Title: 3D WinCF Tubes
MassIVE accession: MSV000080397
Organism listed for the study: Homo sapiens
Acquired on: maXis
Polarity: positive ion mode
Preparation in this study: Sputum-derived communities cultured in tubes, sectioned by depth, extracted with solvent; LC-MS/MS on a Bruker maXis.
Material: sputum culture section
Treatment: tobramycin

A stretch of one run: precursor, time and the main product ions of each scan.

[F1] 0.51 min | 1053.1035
        mz     I(rel)
   132.099          6
   138.086         12
   188.080         14
   204.046          5
   216.058          7
   220.031         12
   226.043          5
   264.119          7
   322.045          7
   703.949          8
   922.004        100
   922.177          6
   923.007         38
   924.010          8

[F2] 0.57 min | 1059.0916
        mz     I(rel)
    61.000          6
   102.039          6
   107.968          6
   116.071          6
   121.060         99
   122.065         17
   138.088        100
   139.091          5
   222.025          7
   242.012          4
   896.977          6
   922.011         39
   923.019         13
   924.391          6

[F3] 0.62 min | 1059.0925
        mz     I(rel)
    91.047          3
    93.064          3
   103.049          3
   119.052          4
   121.060         94
   122.063          9
   136.978          3
   138.087        100
   139.092          9
   922.008         46
   922.154          2
   923.019         10
   924.013          3

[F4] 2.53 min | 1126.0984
        mz     I(rel)
   110.093         11
   144.077         10
   147.067         11
   188.067         72
   190.068         10
   205.094        100
   206.100         40
   250.092          9
   268.097          9
   279.182          9
   337.182          9
   409.207          7
   415.026         10
   922.013         29

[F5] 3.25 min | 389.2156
        mz     I(rel)
    86.089         14
   120.075         55
   129.095         21
   133.084         17
   149.018         20
   167.080         17
   187.103        100
   188.107         26
   205.127         19
   233.159         14
   257.155         15
   286.158         26
   303.170         19
   309.221         14

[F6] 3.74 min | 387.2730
        mz     I(rel)
    84.077         13
   111.070         17
   154.062         13
   156.072         14
   173.019         15
   178.117         32
   180.124         14
   194.021         15
   205.127        100
   215.139         17
   249.166         14
   280.113         14
   300.193         16
   334.105         14

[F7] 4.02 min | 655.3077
        mz     I(rel)
    96.064         11
   130.063         22
   159.089         18
   187.138         11
   203.101        100
   203.137         12
   204.105         15
   215.140         13
   216.097         12
   233.144         17
   302.169         12
   312.147         13
   548.736         11
   583.744         14

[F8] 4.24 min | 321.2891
        mz     I(rel)
   102.091         12
   108.055         10
   124.987         10
   136.084         10
   137.086         11
   147.113         17
   169.096         10
   176.076         11
   177.126         14
   217.157         12
   228.116         10
   233.187        100
   234.195         15
   257.034         10

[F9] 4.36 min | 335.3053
        mz     I(rel)
    98.977          8
    99.055          9
   107.055          9
   160.038         10
   167.000          9
   217.160         55
   218.161         10
   225.110          8
   233.187        100
   234.190         28
   234.219          9
   243.202          8
   278.133          9
   295.188          9

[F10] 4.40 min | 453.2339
        mz     I(rel)
    86.089         28
   120.078         62
   166.084         47
   167.084         16
   185.089         36
   213.085        100
   214.087         19
   230.114         21
   280.166         16
   298.139         18
   298.174         22
   316.144         29
   326.170         28
   441.199         17

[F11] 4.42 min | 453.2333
        mz     I(rel)
   120.076         84
   159.087         16
   166.084         35
   175.069         26
   185.087         22
   201.125         20
   213.085        100
   214.089         15
   230.111         21
   298.138         25
   298.169         27
   316.149         14
   317.157         14
   326.168         23

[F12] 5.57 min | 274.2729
        mz     I(rel)
    72.094          9
    88.070         11
    91.050         12
   106.082         11
   110.054          8
   120.002         10
   135.084         11
   141.989         12
   181.013          9
   186.074          9
   230.241         11
   256.264         25
   257.257          9
   274.270        100

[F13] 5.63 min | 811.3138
        mz     I(rel)
    96.916          9
   148.956         11
   149.101          9
   204.063         10
   233.035          9
   360.352          9
   361.175          9
   409.166          9
   425.135        100
   426.142         18
   427.144         11
   458.297          9
   533.123          8
   696.953          9

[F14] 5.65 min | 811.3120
        mz     I(rel)
   107.964          3
   211.172          5
   312.038          3
   367.244          3
   387.943          3
   409.159          5
   409.228          3
   410.164          5
   424.992          3
   425.135        100
   426.138         27
   426.203          6
   427.135         14
   745.901          3

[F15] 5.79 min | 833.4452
        mz     I(rel)
   162.046         11
   184.069         13
   216.135          7
   348.110          6
   379.241          6
   412.044          6
   415.104          6
   419.245          8
   420.251          7
   436.934          6
   437.194        100
   438.199         35
   439.222          6
   607.088          7

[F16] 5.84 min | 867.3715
        mz     I(rel)
   273.094          9
   318.894          9
   411.157          9
   419.241         15
   437.195         18
   453.166        100
   453.249         12
   454.172         32
   455.167         20
   471.182          9
   609.127          9
   629.483          9
   648.218         10
   719.152          9

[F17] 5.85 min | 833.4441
        mz     I(rel)
   184.069         10
   188.839          3
   371.129          2
   397.198          3
   419.239          3
   436.940          3
   437.195        100
   437.294          3
   438.196         44
   438.271          3
   439.201          7
   440.707          3
   454.179          3
   504.966          3

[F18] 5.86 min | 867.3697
        mz     I(rel)
   104.105          9
   110.946          7
   311.007          7
   347.914          7
   419.233         14
   437.191         18
   443.047          9
   453.169        100
   454.174         36
   455.169         12
   456.179         16
   595.114          9
   605.557          8
   631.250          7

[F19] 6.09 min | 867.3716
        mz     I(rel)
   437.193          1
   438.191          1
   453.169        100
   454.171         26
   455.170         10
   456.176          3
   457.168          1

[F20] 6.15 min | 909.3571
        mz     I(rel)
   239.011          5
   415.212          6
   435.174          4
   437.193        100
   438.198         29
   491.135          7
   492.142         10
   495.157         12
   495.242          6
   496.153          5
   497.149          5
   499.164         14
   500.174         11
   640.245          4

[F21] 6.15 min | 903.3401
        mz     I(rel)
   105.067          9
   281.139         13
   324.925          9
   415.226          9
   437.191         38
   471.176         11
   471.282         10
   489.135        100
   490.138         13
   491.132         39
   491.293         17
   492.136         17
   507.137         10
   509.160          9

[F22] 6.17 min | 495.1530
        mz     I(rel)
    84.077         11
    98.968          9
   161.009          8
   184.072         17
   193.047          8
   211.065         10
   216.951          8
   255.720          8
   270.139         10
   365.931          8
   374.160          8
   385.261          9
   437.193        100
   438.201         24

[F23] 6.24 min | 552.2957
        mz     I(rel)
   119.081         18
   135.078         19
   136.080         19
   136.108         17
   195.072         21
   205.041         20
   211.059         18
   251.125         18
   267.064         18
   293.113         18
   309.970         17
   351.021         20
   437.196        100
   468.198         18

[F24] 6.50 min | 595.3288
        mz     I(rel)
   180.052         12
   183.133         12
   231.072         12
   272.310         13
   315.185         22
   317.141         52
   323.155         13
   333.241         14
   335.153        100
   336.152         34
   353.164         64
   354.163         22
   415.234         14
   539.266         26

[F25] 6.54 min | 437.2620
        mz     I(rel)
    86.092         12
   150.030         11
   165.077         11
   215.104         13
   242.277         11
   279.089         11
   297.110         18
   305.041         11
   335.154        100
   336.152         19
   338.154         12
   353.161         23
   366.201         11
   393.112         12

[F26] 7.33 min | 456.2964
        mz     I(rel)
   101.069         12
   109.023         20
   136.070         14
   175.110         29
   182.079         22
   200.128         34
   238.140        100
   239.146         39
   239.189         12
   248.128         23
   266.137         39
   267.149         12
   340.204         16
   354.231         12

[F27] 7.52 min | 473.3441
        mz     I(rel)
   146.087         14
   153.055         13
   164.837         14
   177.106         14
   184.064         14
   193.047         14
   211.001         16
   218.149         16
   241.103         15
   264.158         20
   282.176         14
   303.224         13
   358.143         17
   473.344        100

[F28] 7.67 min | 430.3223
        mz     I(rel)
    87.037         24
    95.083         30
   138.112         32
   144.076         27
   184.074         57
   196.942         32
   218.153         28
   273.134         25
   301.997         26
   362.127         27
   372.236         25
   374.341         26
   414.213         29
   430.320        100

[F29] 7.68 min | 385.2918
        mz     I(rel)
    54.002         10
    97.076         11
   153.052         11
   165.087          9
   195.975         12
   209.143          9
   227.856          8
   237.109          8
   289.299         12
   313.198          8
   324.323         33
   325.319          9
   332.084         10
   385.291        100

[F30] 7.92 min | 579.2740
        mz     I(rel)
   187.080         13
   237.985         12
   303.120         13
   370.788         12
   395.354         11
   420.251         11
   423.460         11
   459.266         12
   499.282         12
   501.381         13
   506.235         11
   520.290         12
   576.413         17
   579.273        100

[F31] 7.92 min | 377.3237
        mz     I(rel)
   128.064         51
   136.105         53
   182.081        100
   188.110         53
   194.117         52
   196.097         64
   204.094         69
   205.095         57
   222.887         55
   225.143         54
   227.202         60
   293.136         54
   316.226         56
   335.221         54

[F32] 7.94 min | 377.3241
        mz     I(rel)
   101.053         57
   106.072         71
   123.121        100
   129.062         56
   143.080         76
   175.109         49
   182.080         75
   195.088         95
   214.114         51
   235.075         52
   251.168         56
   279.142         55
   311.192         58
   316.219         59

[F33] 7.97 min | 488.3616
        mz     I(rel)
   160.000         26
   180.073         44
   184.070         27
   190.089         28
   194.115         29
   225.077         54
   244.929         28
   246.159         28
   264.120         25
   337.200         29
   416.173         27
   447.303         26
   486.287         48
   488.361        100

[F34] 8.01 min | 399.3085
        mz     I(rel)
   103.041          6
   130.058          9
   150.057          6
   153.089          7
   171.061          6
   176.913          7
   185.083          6
   222.111          8
   252.235          8
   256.297          8
   273.157          9
   285.105          8
   366.410         13
   399.308        100

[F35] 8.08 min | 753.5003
        mz     I(rel)
    81.060          9
    86.096          6
   113.134          9
   164.005          8
   184.073         20
   186.074          6
   221.087          7
   240.236          6
   262.178          6
   289.246          6
   305.131          6
   388.246        100
   389.250         27
   389.304          9

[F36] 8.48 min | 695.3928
        mz     I(rel)
    86.091         14
   117.091         15
   118.083         22
   159.017         17
   184.069         35
   222.218         18
   280.266         15
   341.099         15
   363.178         13
   392.179         14
   479.312         13
   605.601         15
   633.367         13
   695.389        100

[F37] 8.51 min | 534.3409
        mz     I(rel)
   140.086          5
   147.108          5
   201.112          5
   213.161          5
   250.108          9
   277.150          5
   333.201          5
   381.303          5
   421.181          5
   422.209         32
   423.217          5
   478.277          9
   479.312          5
   534.339        100

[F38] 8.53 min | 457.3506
        mz     I(rel)
    81.062          5
    93.066          5
   102.047          6
   104.103          5
   131.085          6
   163.110          6
   179.138          5
   181.118          5
   211.082          5
   234.146          5
   260.243          6
   295.144          5
   346.169          7
   457.349        100

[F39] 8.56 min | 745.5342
        mz     I(rel)
    61.926          6
    89.101         13
    93.064          6
   107.082          6
   109.095         10
   184.071        100
   185.074         11
   308.303          7
   421.252         10
   433.194          6
   603.543          6
   605.545         16
   679.417         15
   680.428          7

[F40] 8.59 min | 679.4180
        mz     I(rel)
   144.076          3
   184.072         12
   185.072          3
   220.172          2
   267.122          4
   268.125          4
   323.190          6
   324.187          4
   415.178          2
   416.179          2
   472.239          2
   527.301          2
   529.305          2
   679.419        100

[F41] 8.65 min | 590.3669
        mz     I(rel)
   177.087         18
   205.084         34
   207.132         41
   223.096         82
   225.107         18
   234.144         27
   235.149         20
   262.140         37
   279.158         20
   280.152         26
   281.153         18
   530.343         37
   588.351         37
   590.366        100

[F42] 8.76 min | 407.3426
        mz     I(rel)
   109.095          5
   125.005          6
   155.128          5
   182.081          7
   183.079          5
   184.070         32
   185.080          5
   195.085          6
   208.207          5
   264.267         11
   338.223          5
   348.983          6
   372.152          5
   407.341        100

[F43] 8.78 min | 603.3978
        mz     I(rel)
   139.114         17
   239.113         16
   325.210         25
   335.207         26
   361.211         28
   363.209         25
   409.271         33
   437.354         18
   517.327         21
   518.320         25
   543.381         44
   544.377         24
   601.430         17
   603.398        100

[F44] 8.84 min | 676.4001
        mz     I(rel)
   137.128         23
   229.932         29
   242.150         36
   306.172         23
   325.281         24
   326.276         28
   348.177         21
   366.190         23
   554.371         20
   616.385         27
   617.419         26
   673.431         37
   674.388         27
   676.405        100

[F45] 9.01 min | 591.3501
        mz     I(rel)
   150.088         13
   217.130         14
   235.128         39
   236.137         21
   263.125         23
   281.141         27
   322.161         32
   323.168         18
   327.349         13
   350.159         20
   531.329         46
   588.566         18
   589.378         15
   591.351        100

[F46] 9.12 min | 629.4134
        mz     I(rel)
   251.093         39
   252.090         22
   269.101         23
   271.104         18
   280.148         21
   283.124         37
   308.147         29
   309.127         30
   417.282         31
   421.250         36
   422.271         20
   460.265         20
   517.284         28
   629.412        100

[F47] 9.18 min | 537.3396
        mz     I(rel)
   177.121         19
   193.048         20
   196.104         22
   204.138         33
   208.127         21
   213.072         38
   236.125         33
   237.112         19
   254.136         22
   296.151         26
   425.220         30
   475.304         19
   535.325         78
   537.339        100

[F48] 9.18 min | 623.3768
        mz     I(rel)
   184.070         55
   221.078         36
   228.132         26
   239.089         41
   256.128         21
   274.140         21
   306.132         22
   320.147         39
   391.256         24
   441.295         18
   521.394         24
   620.383         27
   621.368         24
   623.375        100

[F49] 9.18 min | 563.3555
        mz     I(rel)
    87.002         16
    93.060         16
   201.067         16
   310.306         18
   388.181         14
   449.216         15
   451.228         35
   452.236         16
   503.347         14
   560.393         26
   560.512         16
   561.343         23
   561.402         35
   563.354        100

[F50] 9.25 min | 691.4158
        mz     I(rel)
   176.144          4
   184.071         12
   206.124          6
   255.249          3
   279.120         10
   280.123          4
   339.287          5
   446.185          5
   501.264          3
   549.489          7
   620.517          5
   688.454          4
   688.961          3
   691.417        100

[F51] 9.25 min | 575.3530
        mz     I(rel)
   205.083         24
   223.184         11
   233.077         21
   251.090         55
   267.964         12
   269.102         23
   270.108         12
   291.083         13
   403.208         48
   463.225         15
   515.332         18
   516.343         20
   573.419         30
   575.354        100

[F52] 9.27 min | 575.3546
        mz     I(rel)
   177.090         12
   205.083         39
   233.076         24
   234.086         17
   251.088         71
   269.103         19
   317.175         15
   403.207         15
   460.280         14
   462.289         12
   463.227         48
   464.238         16
   573.395         16
   575.355        100

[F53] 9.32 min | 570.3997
        mz     I(rel)
    49.032          6
    77.034          5
    97.100          5
   205.082         43
   233.080         20
   234.081          6
   234.145          7
   251.091        100
   252.094         23
   253.099          6
   264.159          6
   269.101         26
   270.105         14
   460.266         11

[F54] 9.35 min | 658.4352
        mz     I(rel)
   132.099         23
   233.110         28
   259.101         22
   267.081         23
   267.122         26
   277.106         67
   278.112         21
   295.116         49
   369.197         24
   538.361         20
   600.427         23
   601.370         30
   656.404         20
   658.431        100

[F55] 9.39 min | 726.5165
        mz     I(rel)
   103.124         18
   117.085         32
   164.006         24
   184.070        100
   225.107         21
   311.098         18
   337.274         33
   346.163         25
   364.175         19
   551.374         22
   563.375         19
   587.460         21
   649.466         27
   668.517         18

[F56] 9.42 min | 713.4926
        mz     I(rel)
   101.067         16
   184.070        100
   288.158         18
   295.113         20
   306.168         15
   332.150         17
   334.163         28
   335.164         19
   352.175         12
   353.177         12
   398.251         10
   408.239         22
   575.501         22
   654.449         20

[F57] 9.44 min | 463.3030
        mz     I(rel)
   101.069          9
   109.063         12
   123.114          9
   125.065          9
   149.130         10
   153.057          9
   154.052          9
   176.063          9
   201.081          9
   309.917         10
   351.180         55
   403.175          9
   417.347          9
   463.303        100

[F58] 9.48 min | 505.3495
        mz     I(rel)
    81.062         16
    97.094          9
   105.065         12
   109.097         10
   110.064         12
   250.108         10
   357.395         10
   374.360         10
   376.687         11
   393.223         44
   394.240         20
   463.324         12
   503.337         30
   505.348        100

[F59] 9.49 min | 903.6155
        mz     I(rel)
   184.068          2
   463.106          3
   463.303        100
   464.307         27
   465.315         15
   466.318          3
   506.267          4
   546.378          2
   617.536          3
   627.553          3
   735.562          3
   789.132          3
   830.474          3
   843.532          3

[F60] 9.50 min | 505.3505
        mz     I(rel)
   279.083         15
   279.149         10
   281.097         21
   304.135         10
   309.186         11
   337.073         12
   346.802         11
   391.208         24
   392.219         10
   393.225         27
   394.229         11
   463.359         20
   503.333         43
   505.348        100
